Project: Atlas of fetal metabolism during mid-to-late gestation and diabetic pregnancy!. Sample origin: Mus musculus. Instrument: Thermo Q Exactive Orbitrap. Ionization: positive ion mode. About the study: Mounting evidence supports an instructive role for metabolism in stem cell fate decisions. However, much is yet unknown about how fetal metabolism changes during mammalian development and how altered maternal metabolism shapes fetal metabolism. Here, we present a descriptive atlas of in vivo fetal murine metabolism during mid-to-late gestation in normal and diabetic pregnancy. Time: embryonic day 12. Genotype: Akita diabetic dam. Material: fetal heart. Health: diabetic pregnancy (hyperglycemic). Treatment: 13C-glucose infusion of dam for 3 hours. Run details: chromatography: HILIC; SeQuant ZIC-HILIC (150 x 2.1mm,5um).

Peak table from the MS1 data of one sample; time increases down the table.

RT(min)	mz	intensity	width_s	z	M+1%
22.20	247.9827	1.5e4	280	-	-
22.20	263.9604	1.1e4	284	-	-
22.20	341.9374	1.1e4	284	-	-
22.20	375.9247	1.1e4	262	-	-
22.20	297.9478	9.1e3	280	-	-
22.20	337.9404	6.3e3	302	-	-
22.20	188.0918	4.7e3	31	-	-
22.25	212.1291	3.7e4	76	-	-
22.25	233.9674	2.5e4	325	-	-
22.25	120.0238	2.1e4	344	-	-
22.25	163.0293	2.0e4	291	-	-
22.25	174.0132	1.2e4	252	-	-
22.25	220.1819	7.7e3	365	-	-
22.25	150.0760	7.0e3	658	-	-
22.25	143.0484	5.9e3	323	-	-
22.25	277.9685	5.9e3	201	-	-
22.25	342.1694	5.0e3	341	-	-
22.25	237.9809	4.8e3	38	-	-
22.25	152.0933	4.7e3	52	-	-
22.31	95.0400	1.3e4	233	-	-
22.31	100.0247	4.7e3	170	-	-
22.31	211.9569	4.1e3	94	-	-
22.37	121.0190	1.9e4	244	-	-
22.43	212.1366	1.3e4	65	-	-
22.43	79.0242	5.8e3	76	-	-
22.43	226.0975	5.2e3	327	-	-
22.48	344.9547	4.7e3	184	-	-
22.48	79.0032	4.6e3	17	-	-
22.54	166.0461	3.5e4	326	1	14
22.54	88.0583	2.4e4	629	-	-
22.54	212.1253	2.4e4	17	-	-
22.54	195.9771	2.0e4	128	-	-
22.54	159.0076	1.2e4	180	-	-
22.54	96.0240	4.8e3	111	-	-
22.54	134.0633	4.6e3	66	-	-
22.60	139.0178	1.9e5	351	-	-
22.60	135.0667	1.0e5	336	-	-
22.60	97.9918	7.2e4	337	-	-
22.60	182.0236	7.1e4	287	-	-
22.60	123.0405	5.1e4	351	-	-
22.60	141.0508	3.9e4	341	-	-
22.60	136.9498	3.6e4	333	-	-
22.60	122.0064	3.2e4	333	-	-
22.60	140.9970	2.1e4	240	-	-
22.60	197.0089	1.6e4	287	-	-
22.60	116.0021	1.6e4	323	-	-
22.60	239.9638	1.4e4	302	-	-
22.60	79.0142	9.8e3	31	-	-
22.60	240.9977	7.4e3	291	-	-
22.60	282.9726	6.7e3	184	-	-
22.60	171.9593	6.5e3	305	-	-
22.60	143.0108	5.9e3	305	-	-
22.60	300.9650	5.6e3	233	-	-
22.60	178.9928	5.3e3	66	-	-
22.60	211.9520	5.2e3	73	-	-
22.60	155.9817	5.0e3	118	-	-
22.60	143.0702	5.0e3	90	-	-
22.60	263.9099	4.9e3	66	-	-
22.60	143.0302	4.9e3	49	-	-
22.66	137.9838	7.4e4	336	-	-
22.66	162.9290	7.4e4	337	-	-
22.66	291.0681	3.9e4	282	-	-
22.66	96.9577	3.8e4	326	-	-
22.66	304.9365	2.5e4	319	-	-
22.66	275.0906	1.7e4	267	-	-
22.66	200.9320	1.3e4	111	-	-
22.66	236.8972	1.1e4	319	-	-
22.66	220.9193	9.8e3	316	-	-
22.66	261.9457	7.6e3	316	-	-
22.66	130.9329	6.7e3	205	-	-
22.66	224.0757	4.8e3	97	-	-
22.66	281.9205	4.6e3	198	-	-
22.66	340.0284	4.1e3	14	-	-
22.71	290.0341	3.5e4	318	-	-
22.71	356.0055	1.8e4	329	-	-
22.71	274.0566	1.6e4	329	-	-
22.77	257.1530	3.9e4	23	-	-
22.77	234.9177	1.3e4	30	-	-
22.77	296.9175	6.9e3	13	-	-
22.83	256.0587	5.6e4	44	-	-
22.83	212.0633	4.6e4	44	-	-
22.83	212.1054	4.5e4	99	-	-
22.83	418.8927	2.6e4	30	-	-
22.83	339.2637	2.5e4	23	-	-
22.83	332.2790	2.4e4	26	-	-
22.83	315.2526	1.9e4	26	-	-
22.83	216.1958	1.9e4	26	-	-
22.83	212.0548	1.9e4	23	-	-
22.83	166.9749	1.9e4	58	-	-
22.83	350.3260	1.2e4	33	-	-
22.83	249.1851	1.2e4	23	-	-
22.83	306.2997	1.0e4	23	-	-
22.83	202.0685	1.0e4	37	-	-
22.83	283.2628	8.6e3	23	-	-
22.83	106.0687	8.0e3	315	-	-
22.83	424.3628	7.8e3	20	-	-
22.83	117.1025	6.6e3	375	-	-
22.83	234.2064	6.4e3	20	-	-
22.88	415.2110	6.4e4	26	1	27
22.88	288.2529	4.6e4	30	1	17
